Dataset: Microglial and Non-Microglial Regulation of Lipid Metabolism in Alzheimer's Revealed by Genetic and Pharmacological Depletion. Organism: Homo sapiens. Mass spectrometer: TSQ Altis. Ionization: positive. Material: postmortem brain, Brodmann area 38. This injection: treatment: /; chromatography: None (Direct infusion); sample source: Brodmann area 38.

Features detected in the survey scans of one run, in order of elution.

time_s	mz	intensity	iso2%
301	949.7	5.7e5	-
301	702.3	5.2e5	-
302	692.1	7.6e5	-
302	684.9	6.3e5	-
303	698.9	8.4e5	-
303	730.8	8.0e5	-
303	653.8	7.4e5	-
303	743.2	7.3e5	-
303	686.9	6.9e5	-
303	639.3	6.6e5	-
303	626.6	6.4e5	-
303	618.8	6.0e5	-
304	603.5	1.3e6	-
305	643.1	9.3e5	-
305	711.0	7.9e5	-
305	626.0	7.2e5	-
305	645.8	5.2e5	-
305	629.5	1.4e6	-
305	647.3	9.6e5	-
305	634.6	6.8e5	-
305	830.2	5.0e5	-
306	664.8	1.3e6	-
306	639.0	9.6e5	-
306	636.1	7.0e5	-
306	644.2	6.9e5	-
307	723.8	1.2e6	-
307	728.3	8.1e5	-
307	640.6	7.5e5	-
307	717.7	6.4e5	-
307	763.0	6.0e5	-
307	662.7	5.8e5	-
307	971.5	5.2e5	-
308	733.2	1.8e6	-
308	732.4	9.1e5	-
308	917.6	6.2e5	-
308	824.3	5.9e5	-
308	722.1	5.4e5	-
308	602.4	5.4e5	-
309	709.4	1.1e6	-
309	660.4	8.2e5	-
309	822.0	5.6e5	-
309	719.0	8.4e5	-
309	686.0	7.1e5	-
309	703.2	6.5e5	-
309	920.2	5.4e5	-
310	674.3	1.8e6	-
310	670.0	1.1e6	-
310	679.1	1.1e6	-
310	616.9	9.0e5	-
310	748.4	6.8e5	-
310	829.6	6.6e5	-
310	725.8	5.4e5	-
311	834.7	1.0e6	-
311	635.5	7.6e5	-
311	727.0	7.4e5	-
311	745.1	5.3e5	-
312	629.8	7.8e5	-
312	610.0	5.2e5	-
313	651.4	2.2e6	-
313	689.0	9.9e5	-
313	613.3	7.3e5	-
313	707.5	5.9e5	-
313	627.7	5.4e5	-
313	607.3	8.0e5	-
313	617.4	7.6e5	-
313	700.9	6.5e5	-
313	677.8	5.4e5	-
314	708.1	8.8e5	-
314	662.2	8.2e5	-
314	635.9	7.9e5	-
314	715.9	7.8e5	-
314	705.6	6.7e5	-
314	810.6	5.0e5	-
315	684.6	1.0e6	-
315	699.1	9.6e5	-
315	732.7	7.8e5	-
315	614.9	6.8e5	-
315	678.6	6.3e5	-
315	602.6	5.9e5	-
315	721.6	5.7e5	-
316	622.5	8.8e5	-
316	792.0	7.9e5	-
316	673.2	7.3e5	-
316	728.9	7.3e5	-
316	731.4	5.9e5	-
316	845.8	5.4e5	-
316	826.5	5.3e5	-
316	772.1	5.2e5	-
317	644.8	1.6e6	-
317	600.4	6.7e5	-
317	994.4	5.6e5	-
317	648.4	5.2e5	-
317	802.6	9.3e5	-
317	649.0	7.7e5	-
317	637.7	6.1e5	-
317	809.3	5.8e5	-
317	722.0	5.5e5	-
317	804.8	5.4e5	-
318	645.4	1.6e6	-
318	673.8	9.4e5	-
318	678.1	7.4e5	-
318	658.2	5.6e5	-
319	664.5	1.1e6	-
319	656.9	6.7e5	-
319	655.9	6.6e5	-
320	664.9	1.3e6	-
320	631.8	1.1e6	-
320	611.9	9.9e5	-
320	978.5	5.9e5	-
321	714.0	1.3e6	-
321	706.6	5.5e5	-
321	884.6	5.4e5	-
321	631.0	1.1e6	-
321	660.9	9.3e5	-
321	709.3	9.3e5	-
321	777.2	7.3e5	-
322	655.1	1.3e6	-
322	656.5	1.2e6	-
322	675.5	8.6e5	-
322	841.6	8.4e5	-
322	757.4	6.8e5	-
322	657.9	6.7e5	-
322	824.6	6.4e5	-
322	702.8	6.3e5	-
323	621.4	1.1e6	-
323	605.9	7.1e5	-
323	697.2	7.1e5	-
323	720.0	6.4e5	-
323	604.6	5.7e5	-
323	628.4	5.4e5	-
324	622.2	1.1e6	-
324	704.2	1.1e6	-
324	775.0	8.5e5	-
324	846.6	6.9e5	-
325	785.6	8.5e5	-
325	915.3	5.5e5	-
325	661.7	8.8e5	-
325	779.4	7.7e5	-
325	698.4	7.1e5	-
325	748.7	6.8e5	-
325	927.9	5.6e5	-
325	772.3	5.3e5	-
326	754.6	1.4e6	-
326	753.8	1.0e6	-
326	662.5	9.1e5	-
326	655.8	6.1e5	-
326	609.7	5.7e5	-
327	651.8	1.2e6	-
327	747.9	8.3e5	-
327	607.7	7.6e5	-
327	633.0	7.2e5	-
327	823.9	6.2e5	-
327	620.0	5.6e5	-
327	913.7	5.2e5	-
327	714.8	5.1e5	-
327	903.3	5.0e5	-
328	749.2	5.5e5	-
329	605.1	1.6e6	-
329	709.0	1.2e6	-
329	601.2	9.0e5	-
329	609.1	7.1e5	-
329	702.5	6.2e5	-
329	801.7	7.3e5	-
329	942.2	5.9e5	-
329	940.7	5.6e5	-
329	852.4	5.4e5	-
329	757.2	4.9e5	-
330	605.4	9.3e5	-
330	666.4	8.6e5	-
330	755.0	8.0e5	-
330	760.2	6.9e5	-
330	617.9	6.4e5	-
330	934.8	6.3e5	-
330	771.2	6.0e5	-
331	696.0	1.1e6	-
331	647.7	9.6e5	-
331	699.4	9.1e5	-
331	785.5	8.5e5	-
331	630.6	8.5e5	-
331	636.2	8.3e5	-
331	701.8	6.5e5	-
331	604.4	6.2e5	-
331	808.3	5.8e5	-
331	732.2	5.3e5	-
332	645.5	1.4e6	-
332	644.7	1.2e6	-
332	664.3	9.1e5	-
332	603.2	7.7e5	-
332	920.6	7.2e5	-
333	638.6	1.3e6	-
333	689.6	1.0e6	-
333	687.0	9.4e5	-
333	710.9	9.1e5	-
333	601.8	6.6e5	-
333	763.0	6.6e5	-
333	673.0	6.5e5	-
333	778.9	5.5e5	-
333	674.7	1.0e6	-
333	703.8	9.6e5	-
333	754.2	6.7e5	-
333	716.2	6.1e5	-
333	607.0	5.3e5	-
334	724.8	1.5e6	-
334	647.2	9.1e5	-
334	656.9	6.2e5	-
334	972.2	5.7e5	-
334	928.1	4.9e5	-
335	692.1	9.5e5	-
335	634.2	8.9e5	-
335	650.5	8.1e5	-
335	612.3	7.2e5	-
335	603.8	7.0e5	-
335	703.4	6.9e5	-
335	629.1	6.3e5	-
335	648.6	5.7e5	-
336	616.7	1.1e6	-
336	630.2	9.8e5	-
336	686.1	8.6e5	-
336	617.4	8.0e5	-
336	675.8	6.6e5	-
336	642.1	6.5e5	-
337	783.7	8.4e5	-
337	744.6	6.6e5	-
337	745.8	6.2e5	-
337	762.3	5.4e5	-
337	723.5	1.7e6	-
337	852.7	8.1e5	-
337	611.8	6.8e5	-
338	625.4	1.3e6	-
338	650.0	8.5e5	-
338	684.9	8.2e5	-
338	746.5	6.5e5	-
338	749.2	6.2e5	-
338	685.7	6.0e5	-
339	691.8	9.9e5	-
339	660.0	7.5e5	-
339	661.6	7.3e5	-
339	704.6	6.7e5	-
340	709.2	1.1e6	-
340	622.2	6.7e5	-
340	702.9	6.5e5	-
340	687.7	5.3e5	-
341	780.1	9.5e5	-
341	625.8	8.8e5	-
341	728.5	8.5e5	-
341	640.7	8.2e5	-
341	959.7	6.9e5	-
341	618.0	6.7e5	-
341	651.7	1.3e6	-
341	719.9	8.0e5	-
341	717.9	7.9e5	-
341	618.5	7.6e5	-
341	708.2	7.0e5	-
342	753.0	1.2e6	-
342	659.7	1.2e6	-
342	848.6	1.1e6	-
342	609.6	9.1e5	-
342	711.1	7.8e5	-
342	607.3	7.7e5	-
342	642.4	7.0e5	-
342	777.0	5.7e5	-
343	620.7	9.7e5	-
343	642.8	8.8e5	-
343	629.4	8.7e5	-
343	688.6	7.7e5	-
343	698.5	6.5e5	-
343	721.4	5.4e5	-
343	627.7	5.2e5	-
343	949.7	5.1e5	-
344	670.0	1.6e6	-
344	668.4	1.1e6	-
344	637.0	8.0e5	-
344	605.9	7.1e5	-
344	667.2	6.6e5	-
344	807.2	5.2e5	-
344	986.5	5.1e5	-
345	625.5	1.2e6	-
345	671.3	8.9e5	-
345	635.7	6.9e5	-
345	722.1	6.3e5	-
345	662.2	6.0e5	-
345	614.9	5.8e5	-
345	779.1	5.6e5	-
345	679.5	1.3e6	-
345	714.3	8.2e5	-
345	825.7	6.7e5	-
345	623.0	6.7e5	-
346	780.4	1.1e6	-
346	725.3	1.0e6	-
346	607.7	8.9e5	-
346	688.2	5.5e5	-
346	884.5	5.3e5	-
347	694.5	1.5e6	-
347	643.3	1.5e6	-
347	704.2	8.3e5	-
347	617.1	8.1e5	-
347	637.6	5.4e5	-
348	665.1	1.3e6	-
348	776.5	8.2e5	-
348	700.3	7.5e5	-
348	732.6	6.1e5	-
348	638.3	5.8e5	-
349	673.5	1.1e6	-
349	676.6	7.1e5	-
349	655.7	5.8e5	-
349	749.9	5.5e5	-
349	723.7	1.1e6	-
349	711.1	8.3e5	-
349	628.4	7.3e5	-
349	635.4	6.7e5	-
349	845.6	6.4e5	-
349	611.3	6.3e5	-
349	784.3	6.1e5	-
349	777.9	5.3e5	-
350	691.1	9.5e5	-
350	622.6	8.6e5	-
350	709.5	7.8e5	-
350	646.9	7.7e5	-
350	729.0	7.2e5	-
350	632.8	6.4e5	-
350	687.5	5.6e5	-
350	898.0	4.9e5	-
351	689.1	1.1e6	-
351	699.2	1.1e6	-
351	602.5	8.5e5	-
351	704.8	8.3e5	-
351	747.6	8.1e5	-
351	631.9	7.8e5	-
351	613.5	7.8e5	-
351	624.3	6.1e5	-
351	714.5	6.0e5	-
352	748.2	7.7e5	-
352	728.3	7.3e5	-
352	627.0	6.8e5	-
352	874.7	5.2e5	-
353	802.7	1.0e6	-
353	674.9	8.7e5	-
353	633.7	7.6e5	-
353	617.4	7.0e5	-
353	608.8	6.3e5	-
353	665.8	4.9e5	-
354	661.1	8.7e5	-
354	686.5	8.6e5	-
354	613.1	7.6e5	-
354	722.6	7.4e5	-
354	806.6	6.4e5	-
354	846.4	6.2e5	-
354	901.7	5.7e5	-
354	621.1	1.2e6	-
354	724.9	9.6e5	-
354	726.8	8.1e5	-
354	616.2	7.6e5	-
354	815.1	6.3e5	-
354	942.8	4.9e5	-
355	647.3	1.1e6	-
355	631.0	1.1e6	-
355	802.0	8.9e5	-
355	979.0	4.9e5	-
356	664.6	1.1e6	-
356	763.0	8.9e5	-
356	751.1	5.0e5	-
357	669.9	1.3e6	-
357	709.2	1.2e6	-
357	708.2	1.0e6	-
357	743.5	8.8e5	-
357	705.2	7.8e5	-
357	610.5	7.6e5	-
357	742.9	7.5e5	-
357	746.6	7.4e5	-
357	722.9	7.1e5	-
357	749.6	5.5e5	-
357	611.8	5.0e5	-
357	750.5	5.0e5	-
358	666.7	8.7e5	-
358	603.5	8.7e5	-
358	621.4	7.7e5	-
358	626.5	7.0e5	-
358	654.7	7.0e5	-
358	671.7	6.7e5	-
358	635.8	8.3e5	-
358	660.7	8.1e5	-
359	600.8	9.5e5	-
359	666.4	8.6e5	-
359	913.8	8.5e5	-
359	914.4	8.2e5	-
359	733.6	8.2e5	-
359	637.7	7.6e5	-
359	607.3	7.5e5	-
359	622.3	7.2e5	-
359	663.6	5.7e5	-
359	828.6	4.9e5	-
360	739.6	1.1e6	-
360	643.6	5.8e5	-
361	733.8	9.1e5	-
361	746.7	7.6e5	-
361	686.9	7.6e5	-
361	638.4	7.1e5	-
361	603.9	5.0e5	-
361	896.3	5.0e5	-
362	780.3	1.2e6	-
